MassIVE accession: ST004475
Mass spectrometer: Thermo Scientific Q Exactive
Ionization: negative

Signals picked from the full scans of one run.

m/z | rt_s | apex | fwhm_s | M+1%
132.868 | 390 | 1.1e6 | 66 | -
224.023 | 390 | 7.2e5 | 7 | -
134.865 | 390 | 5.9e5 | 67 | -
212.835 | 391 | 4.0e5 | 14 | -
145.014 | 394 | 1.7e7 | 7 | 6
101.024 | 394 | 4.0e6 | 7 | 5
306.077 | 396 | 5.5e6 | 12 | 10
328.058 | 397 | 5.1e5 | 11 | -
140.963 | 398 | 4.2e5 | 4 | 5
115.004 | 403 | 2.3e6 | 7 | 5
140.963 | 404 | 4.0e5 | 5 | -
316.117 | 406 | 2.5e6 | 17 | 10
242.080 | 407 | 1.0e6 | 16 | 7
141.070 | 407 | 4.1e5 | 9 | -
131.083 | 409 | 5.4e5 | 20 | 7
174.088 | 410 | 4.8e5 | 19 | 7
140.963 | 410 | 4.0e5 | 2 | -
141.071 | 411 | 4.0e5 | 4 | -
251.071 | 415 | 1.9e6 | 7 | 8
188.056 | 424 | 2.7e6 | 6 | 8
214.049 | 424 | 2.3e6 | 18 | 6
401.130 | 430 | 1.1e6 | 23 | 16
117.019 | 431 | 8.3e6 | 8 | 5
73.029 | 431 | 9.1e5 | 20 | 4
179.056 | 432 | 1.3e6 | 21 | -
239.077 | 432 | 8.3e5 | 21 | 10
161.046 | 433 | 3.9e5 | 46 | -
147.030 | 434 | 9.8e5 | 10 | 6
103.004 | 445 | 7.2e5 | 62 | 4
168.028 | 448 | 5.8e5 | 16 | 6
128.035 | 448 | 1.9e6 | 11 | 6
146.046 | 449 | 1.5e7 | 11 | 6
102.056 | 449 | 1.9e6 | 11 | 5
98.025 | 451 | 4.5e6 | 14 | 5
96.960 | 452 | 2.0e6 | 17 | -
132.965 | 455 | 4.1e5 | 4 | 5
126.905 | 457 | 4.5e5 | 4 | -
133.014 | 457 | 3.6e7 | 14 | 5
306.077 | 457 | 1.7e7 | 14 | 11
115.004 | 457 | 2.0e6 | 14 | 5
